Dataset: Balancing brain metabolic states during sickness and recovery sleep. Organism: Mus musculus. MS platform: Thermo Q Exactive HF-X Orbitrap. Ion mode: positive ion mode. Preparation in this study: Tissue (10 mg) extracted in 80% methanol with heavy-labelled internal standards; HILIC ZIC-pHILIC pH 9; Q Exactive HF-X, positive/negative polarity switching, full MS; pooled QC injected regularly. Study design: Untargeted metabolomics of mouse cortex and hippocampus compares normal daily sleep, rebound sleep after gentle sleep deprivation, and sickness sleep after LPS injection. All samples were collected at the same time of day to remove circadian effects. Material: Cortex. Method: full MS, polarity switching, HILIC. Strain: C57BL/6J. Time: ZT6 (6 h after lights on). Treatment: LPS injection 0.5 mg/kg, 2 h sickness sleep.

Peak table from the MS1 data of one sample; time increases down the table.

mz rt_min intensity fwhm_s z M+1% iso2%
304.2480 1.78 4.6e5 28 - - -
370.2948 1.80 4.1e6 4 - - -
494.3238 1.80 3.8e6 6 1 24 30
239.1488 1.80 3.1e6 4 - - -
116.1070 1.80 1.5e6 6 - - -
156.0808 1.80 1.4e6 6 - - -
144.0808 1.80 1.4e6 6 - - -
238.1202 1.80 1.3e6 4 - - -
240.2321 1.80 9.4e5 7 - - -
155.1066 1.80 9.3e5 34 - - -
130.1227 1.80 7.6e5 7 - - -
371.3264 1.80 7.2e5 4 - - -
158.1176 1.80 6.8e5 6 - - -
313.1756 1.80 6.8e5 7 - - -
127.0753 1.80 6.2e5 19 - - -
327.0077 1.80 6.0e5 69 - - -
157.1223 1.80 5.1e5 79 - - -
211.0966 1.80 4.3e5 13 - - -
167.1067 1.80 3.8e5 12 - - -
419.3152 1.80 3.3e5 21 - - -
195.1227 1.82 6.1e6 4 - - -
156.1383 1.82 4.4e6 15 - - -
98.0713 1.82 3.1e6 3 - - -
172.0968 1.82 2.7e6 6 - - -
166.0975 1.82 2.4e6 6 - - -
343.2952 1.82 2.3e6 4 - - -
112.0869 1.82 2.0e6 3 - - -
176.1281 1.82 1.7e6 4 - - -
188.1282 1.82 1.6e6 4 - - -
187.0964 1.82 1.3e6 4 - - -
98.0964 1.82 1.3e6 4 - - -
227.1277 1.82 1.3e6 6 - - -
193.1567 1.82 1.2e6 6 - - -
186.1125 1.82 1.1e6 6 - - -
165.1134 1.82 1.1e6 9 - - -
116.0706 1.82 1.0e6 10 - - -
228.1229 1.82 7.9e5 7 - - -
142.0863 1.82 7.2e5 8 - - -
204.1229 1.82 6.9e5 16 - - -
144.1019 1.82 6.8e5 4 - - -
213.1233 1.82 6.0e5 7 - - -
155.0702 1.82 4.7e5 10 - - -
339.3449 1.82 3.7e5 8 - - -
248.2218 1.83 2.5e6 7 - - -
101.0709 1.83 1.5e6 15 - - -
202.1072 1.83 1.3e6 7 - - -
106.0863 1.83 6.1e5 12 - - -
204.0532 1.85 1.9e6 4 - - -
232.1542 1.85 1.9e6 4 - - -
212.1197 1.85 9.9e5 7 - - -
147.0804 1.85 6.6e5 10 - - -
239.1058 1.87 1.3e6 5 - - -
369.3511 1.87 1.1e6 10 - - -
194.1175 1.89 2.4e6 10 - - -
212.0886 1.89 1.4e6 7 - - -
387.3576 1.89 8.1e5 13 - - -
212.0863 1.89 4.9e5 8 - - -
244.1178 1.89 4.5e5 9 - - -
113.0596 1.89 3.4e5 7 - - -
251.0466 1.89 3.3e5 40 - - -
166.1073 1.89 3.3e5 9 - - -
176.9712 1.91 3.1e6 9 - - -
130.0499 1.91 1.7e6 24 - - -
130.0863 1.91 1.6e6 9 - - -
125.0362 1.91 1.5e6 8 - - -
213.0947 1.91 1.3e6 12 - - -
462.3783 1.91 7.3e5 12 - - -
168.0689 1.91 6.5e5 10 - - -
378.3482 1.91 3.8e5 11 - - -
280.1622 1.91 3.8e5 53 - - -
332.2872 1.91 3.6e5 15 - - -
249.1847 1.91 3.4e5 47 - - -
176.0917 1.91 2.8e5 8 - - -
637.3047 1.91 2.8e5 9 - - -
206.1023 1.91 2.7e5 6 - - -
86.0600 1.93 2.0e6 40 - - -
213.0922 1.93 5.5e5 12 - - -
198.9531 1.93 5.0e5 9 - - -
554.3810 1.93 3.9e5 11 - - -
308.0909 1.93 3.7e5 8 - - -
210.1336 1.95 4.7e6 16 1 10 -
224.1280 1.95 3.3e6 17 - - -
423.1823 1.95 1.1e6 13 1 29 -
315.1581 1.95 9.7e5 15 - - -
314.1463 1.95 4.4e5 47 - - -
537.1648 1.95 4.1e5 55 - - -
120.0655 1.95 3.0e5 17 - - -
185.1535 1.95 3.0e5 31 - - -
222.1124 1.95 2.8e5 19 - - -
234.0769 1.97 3.3e6 25 1 8 -
102.0913 1.97 1.4e6 35 - - -
212.0705 1.97 1.1e6 12 - - -
104.0620 1.97 4.1e5 13 - - -
212.1043 1.97 3.4e5 25 - - -
122.0811 1.98 2.1e6 22 - - -
184.1696 1.98 1.6e6 26 1 13 -
250.0508 1.98 1.1e6 26 - - -
129.1273 1.98 2.8e5 40 - - -
397.2711 2.00 4.4e5 17 - - -
381.2971 2.02 3.3e6 19 - - -
445.1644 2.02 4.1e5 13 - - -
331.0019 2.02 2.7e5 44 - - -
446.1191 2.10 3.1e5 43 - - -
135.1014 2.13 3.1e6 4 - - -
118.0862 2.17 5.4e6 21 - - -
124.0586 2.19 1.9e6 11 - - -
235.9128 2.19 5.5e5 13 - - -
233.9146 2.23 6.5e5 11 - - -
124.0586 2.25 1.9e6 6 - - -
130.9664 2.25 3.5e5 12 - - -
162.0582 2.26 3.4e5 7 - - -
222.0525 2.32 2.9e6 28 1 7 -
104.1069 2.41 5.6e5 52 - - -
98.0713 2.41 5.5e5 9 - - -
174.1489 2.45 1.1e6 11 - - -
276.1955 2.45 4.2e5 54 - - -
241.1545 2.55 4.9e5 70 - - -
572.4878 2.55 3.1e5 52 - - -
383.3150 2.56 4.2e5 93 - - -
328.2558 2.56 2.9e5 46 - - -
85.0760 2.60 5.4e6 6 - - -
114.1025 2.62 7.2e5 6 - - -
124.0587 2.66 3.8e6 24 - - -
74.0600 2.68 5.8e6 18 - - -
135.1015 2.68 3.5e6 34 - - -
103.0865 2.68 1.8e6 21 - - -
545.4600 2.68 4.7e5 161 - - -
489.3975 2.68 3.9e5 48 - - -
127.0865 2.70 1.2e6 29 - - -
142.0975 2.70 1.0e6 25 - - -
144.0767 2.70 5.2e5 30 - - -
131.0815 2.70 3.6e5 22 - - -
202.1560 2.77 9.0e5 8 - - -
123.0440 2.77 5.1e5 8 - - -
175.0978 2.79 1.4e6 25 - - -
94.0651 2.79 7.4e5 30 - - -
215.1037 2.79 7.0e5 11 - - -
216.1241 2.79 6.1e5 10 - - -
243.1349 2.79 5.0e5 10 - - -
647.4580 2.79 4.0e5 108 1 53 -
191.0855 2.79 3.9e5 30 - - -
150.0661 2.79 3.9e5 21 - - -
242.1145 2.79 3.9e5 9 - - -
194.1036 2.79 3.9e5 20 - - -
209.1032 2.79 3.5e5 26 - - -
164.1182 2.79 2.9e5 19 - - -
218.1035 2.79 2.9e5 21 - - -
151.0978 2.81 5.9e6 16 - - -
122.0713 2.81 5.7e6 20 - - -
163.0977 2.81 3.9e6 15 - - -
111.0916 2.81 3.8e6 13 - - -
136.0869 2.81 3.8e6 12 - - -
165.1134 2.81 3.8e6 20 - - -
137.0822 2.81 3.7e6 21 - - -
153.1134 2.81 3.5e6 12 - - -
138.1025 2.81 3.3e6 19 - - -
149.0822 2.81 3.0e6 20 - - -
176.0931 2.81 2.6e6 15 - - -
178.1087 2.81 2.2e6 21 - - -
125.0821 2.81 2.2e6 22 - - -
190.1086 2.81 2.1e6 18 - - -
109.0760 2.81 1.8e6 13 - - -
99.0916 2.81 1.7e6 20 - - -
164.0931 2.81 1.6e6 19 - - -
192.1242 2.81 1.5e6 11 - - -
177.1134 2.81 1.4e6 22 - - -
150.1025 2.81 1.3e6 15 - - -
140.1182 2.81 1.2e6 10 - - -
181.1083 2.81 1.1e6 29 - - -
180.1243 2.81 1.1e6 13 - - -
217.1194 2.81 9.8e5 17 - - -
230.1399 2.81 8.7e5 29 - - -
179.1290 2.81 7.6e5 17 - - -
229.1195 2.81 6.9e5 16 - - -
96.0556 2.81 5.3e5 20 - - -
218.1398 2.81 4.3e5 9 - - -
233.1505 2.81 4.0e5 17 - - -
208.1556 2.81 3.6e5 9 - - -
383.2170 2.81 3.1e5 27 - - -
141.1134 2.81 2.7e5 15 - - -
87.0916 2.83 4.0e6 16 - - -
139.0978 2.83 2.1e6 19 - - -
136.0216 2.83 1.5e6 423 - - -
115.0865 2.83 1.5e6 25 - - -
167.1290 2.83 1.4e6 10 - - -
154.0974 2.83 1.1e6 24 - - -
114.1025 2.83 1.0e6 19 - - -
155.1290 2.83 7.1e5 10 - - -
100.0868 2.83 5.7e5 11 - - -
112.0505 2.83 5.0e5 26 - - -
239.1485 2.83 4.3e5 28 - - -
142.0611 2.83 4.2e5 9 - - -
102.0661 2.83 4.2e5 11 - - -
102.0549 2.83 4.1e5 28 - - -
256.1302 2.83 3.6e5 16 - - -
130.0611 2.83 2.9e5 21 - - -
244.1304 2.83 2.9e5 13 - - -
101.0709 2.84 4.7e6 26 - - -
84.0556 2.84 3.5e6 22 - - -
113.0709 2.84 3.5e6 28 - - -
140.0818 2.84 3.3e6 24 - - -
128.1181 2.84 1.6e6 24 - - -
129.1103 2.84 1.3e6 27 - - -
87.0553 2.84 1.0e6 20 - - -
128.0818 2.84 1.0e6 26 - - -
313.1752 2.84 6.8e5 16 - - -
130.0975 2.84 6.4e5 27 - - -
113.1072 2.84 5.6e5 17 - - -
183.1240 2.84 4.7e5 17 - - -
166.1086 2.84 4.6e5 27 - - -
208.1078 2.84 4.4e5 25 - - -
183.0876 2.84 4.4e5 17 - - -
158.0924 2.84 3.1e5 10 - - -
76.0392 2.86 1.7e6 10 - - -
117.0658 2.86 7.1e5 25 - - -
86.0838 2.86 4.1e5 18 - - -
214.1086 2.86 3.6e5 15 - - -
69.0447 2.86 3.2e5 6 - - -
102.0913 2.88 4.8e6 18 - - -
166.0975 2.88 3.2e6 24 - - -
101.0345 2.88 3.1e6 13 - - -
207.1240 2.88 1.2e6 42 - - -
192.0687 2.88 3.3e5 10 - - -
262.1434 2.88 2.9e5 12 - - -
527.2956 2.88 2.7e5 36 - - -
132.1019 2.90 3.8e6 18 - - -
136.0869 2.90 3.8e6 6 - - -
73.0760 2.90 2.9e6 18 - - -
210.0794 2.90 2.6e6 4 - - -
107.0603 2.90 9.6e5 15 - - -
123.0916 2.90 7.9e5 15 - - -
193.1335 2.90 7.7e5 34 - - -
111.0553 2.90 7.3e5 22 - - -
124.0758 2.90 6.3e5 4 - - -
169.1447 2.90 5.1e5 10 - - -
162.1025 2.90 5.1e5 15 - - -
156.1131 2.90 5.0e5 20 - - -
200.0931 2.90 4.5e5 20 - - -
125.1072 2.90 4.2e5 16 - - -
180.1593 2.90 3.6e5 64 - - -
143.0815 2.90 3.6e5 25 - - -
133.0759 2.90 3.5e5 13 - - -
137.0709 2.90 3.2e5 18 - - -
162.0774 2.90 3.1e5 16 - - -
121.0634 2.90 2.7e5 11 - - -
81.0447 2.92 3.1e6 12 - - -
95.0603 2.92 1.8e6 15 - - -
106.0862 2.92 1.7e6 7 - - -
400.3415 2.92 1.6e6 6 - - -
148.0869 2.92 1.4e6 15 - - -
134.0712 2.92 1.1e6 20 - - -
480.3078 2.92 1.0e6 9 - - -
89.0709 2.92 8.1e5 22 - - -
97.0636 2.92 7.2e5 7 - - -
120.0556 2.92 5.9e5 17 - - -
100.0505 2.92 5.7e5 22 - - -
568.3392 2.92 5.5e5 9 - - -
190.0973 2.92 5.1e5 15 - - -
122.0964 2.92 4.1e5 33 - - -
372.3105 2.94 4.4e6 4 - - -
130.0862 2.94 4.3e6 8 - - -
151.0978 2.94 4.0e6 4 1 14 -
524.3707 2.94 3.8e6 6 1 51 -
310.1772 2.94 3.4e6 4 - - -
115.0502 2.94 2.4e6 13 - - -
203.0183 2.94 2.3e6 3 - - -
176.0375 2.94 2.0e6 6 - - -
161.0821 2.94 2.0e6 15 - - -
398.3260 2.94 2.0e6 4 - - -
138.0662 2.94 1.8e6 8 - - -
454.2925 2.94 1.6e6 4 - - -
361.0443 2.94 1.6e6 4 - - -
167.0927 2.94 1.5e6 17 - - -
204.1241 2.94 1.2e6 21 - - -
188.0930 2.94 1.2e6 17 - - -
242.2840 2.94 1.1e6 4 - - -
135.0664 2.94 1.0e6 17 - - -
195.1226 2.94 9.8e5 51 - - -
231.1351 2.94 9.3e5 19 - - -
177.0770 2.94 7.9e5 10 - - -
169.1083 2.94 7.9e5 9 - - -
119.0603 2.94 7.8e5 6 - - -
153.0771 2.94 7.2e5 10 - - -
189.1133 2.94 6.8e5 22 - - -
205.1194 2.94 6.8e5 11 - - -
228.1232 2.94 6.6e5 6 - - -
142.1223 2.94 6.4e5 7 - - -
244.2269 2.94 5.9e5 8 - - -
112.0756 2.94 5.9e5 9 - - -
135.0793 2.94 5.8e5 9 - - -
81.0699 2.94 5.6e5 8 - - -
139.0865 2.94 5.3e5 8 - - -
154.0610 2.94 4.8e5 7 - - -
90.0913 2.94 4.6e5 25 - - -
258.1459 2.94 4.4e5 12 - - -
168.1131 2.94 3.9e5 13 - - -
298.0965 2.96 6.1e6 4 - - -
323.1696 2.96 5.0e6 4 - - -
271.0743 2.96 4.9e6 3 - - -
344.2790 2.96 2.6e6 3 - - -
219.1342 2.96 2.5e6 6 - - -
139.0501 2.96 2.3e6 3 - - -
147.0763 2.96 2.3e6 3 - - -
85.0647 2.96 2.2e6 4 - - -
103.0946 2.96 2.2e6 4 - - -
146.1175 2.96 2.1e6 6 - - -
187.0966 2.96 2.0e6 4 - - -
184.1695 2.96 2.0e6 4 - - -
154.0499 2.96 1.9e6 3 - - -
80.0494 2.96 1.8e6 6 - - -
188.1282 2.96 1.7e6 4 - - -
378.0710 2.96 1.5e6 6 - - -
136.0618 2.96 1.4e6 7 - - -
229.1545 2.96 1.2e6 4 - - -
309.1540 2.96 1.1e6 3 - - -
97.0396 2.96 1.1e6 6 - - -
169.0608 2.96 1.1e6 3 - - -
246.1869 2.96 1.0e6 7 - - -
147.0651 2.96 8.9e5 6 - - -
96.0443 2.96 8.0e5 7 - - -
310.2220 2.96 7.9e5 4 - - -
160.0967 2.96 7.6e5 6 - - -
245.1495 2.96 6.2e5 24 - - -
128.0706 2.96 6.0e5 8 - - -
231.1233 2.96 5.8e5 9 - - -
88.0393 2.96 4.8e5 9 - - -
168.1229 2.96 4.3e5 25 - - -
159.0764 2.98 4.3e6 7 - - -
134.0270 2.98 3.3e6 8 - - -
152.0818 2.98 1.2e6 26 - - -
126.0661 2.98 1.2e6 24 - - -
116.0706 2.98 1.1e6 7 - - -
108.0556 2.98 1.0e6 25 - - -
260.1605 2.98 9.7e5 7 - - -
227.1024 2.98 8.3e5 7 - - -
88.0215 2.98 5.9e5 8 - - -
213.1134 2.98 5.6e5 15 - - -
110.0600 2.98 5.5e5 8 - - -
172.0967 2.98 5.4e5 11 - - -
128.0454 2.98 5.3e5 29 - - -
158.0811 2.98 5.3e5 10 - - -
164.0818 2.98 5.2e5 12 - - -
72.0443 2.98 4.0e5 12 - - -
251.0465 2.98 3.1e5 25 - - -
179.0927 2.99 1.9e6 16 - - -
193.1084 2.99 1.5e6 7 - - -
165.0770 2.99 1.2e6 12 - - -
206.1034 2.99 1.1e6 10 - - -
434.1950 2.99 9.6e5 12 - - -
155.0927 2.99 9.2e5 9 - - -
170.0924 2.99 8.8e5 8 - - -
174.0774 2.99 8.4e5 12 - - -
156.0768 2.99 8.1e5 11 - - -
191.0928 2.99 7.7e5 10 - - -
208.1190 2.99 7.3e5 12 - - -
414.3322 2.99 6.2e5 6 - - -
141.0770 2.99 5.9e5 20 - - -
180.0879 2.99 5.7e5 9 - - -
178.0974 2.99 5.5e5 10 - - -
205.1084 2.99 5.3e5 6 - - -
129.0658 2.99 4.0e5 26 - - -
218.1103 2.99 3.6e5 76 - - -
657.2339 2.99 3.5e5 21 - - -
145.0971 2.99 3.3e5 8 - - -
380.2554 3.01 2.3e6 6 1 19 -
260.1853 3.01 1.3e6 6 - - -
378.2397 3.01 3.9e5 7 - - -
109.0317 3.01 3.4e5 6 - - -
308.0906 3.01 2.7e5 7 - - -
194.0845 3.03 4.6e6 8 - - -
250.0932 3.03 1.6e6 7 - - -
132.0655 3.03 1.2e6 15 - - -
212.0696 3.03 3.7e5 9 - - -
119.0855 3.03 3.7e5 60 - - -
131.0814 3.03 2.7e5 7 - - -
191.0485 3.05 1.3e6 15 - - -
196.1180 3.05 1.3e6 8 - - -
113.0597 3.05 3.0e5 20 - - -
122.0811 3.07 1.5e6 60 - - -
212.0889 3.07 4.9e5 8 - - -
151.0979 3.09 5.1e5 6 - - -
212.0896 3.13 4.6e5 9 - - -
90.0550 3.13 4.0e5 31 - - -
220.1115 3.14 4.2e5 17 - - -
194.0845 3.16 4.9e6 37 - - -
212.0984 3.16 1.2e6 4 - - -
240.0712 3.16 7.4e5 15 - - -
212.1019 3.16 5.3e5 7 - - -
212.1198 3.16 3.6e5 16 - - -
142.0863 3.16 3.0e5 31 - - -
323.1809 3.16 2.9e5 19 - - -
171.1128 3.18 3.4e6 53 - - -
202.1075 3.18 2.1e6 19 1 9 -
146.9803 3.18 4.6e5 91 - - -
324.0912 3.18 3.0e5 13 - - -
135.1015 3.20 3.5e6 31 - - -
85.0760 3.20 1.9e6 4 - - -
184.0968 3.20 9.9e5 18 - - -
242.0996 3.22 6.1e5 17 - - -
220.1241 3.22 4.5e5 16 - - -
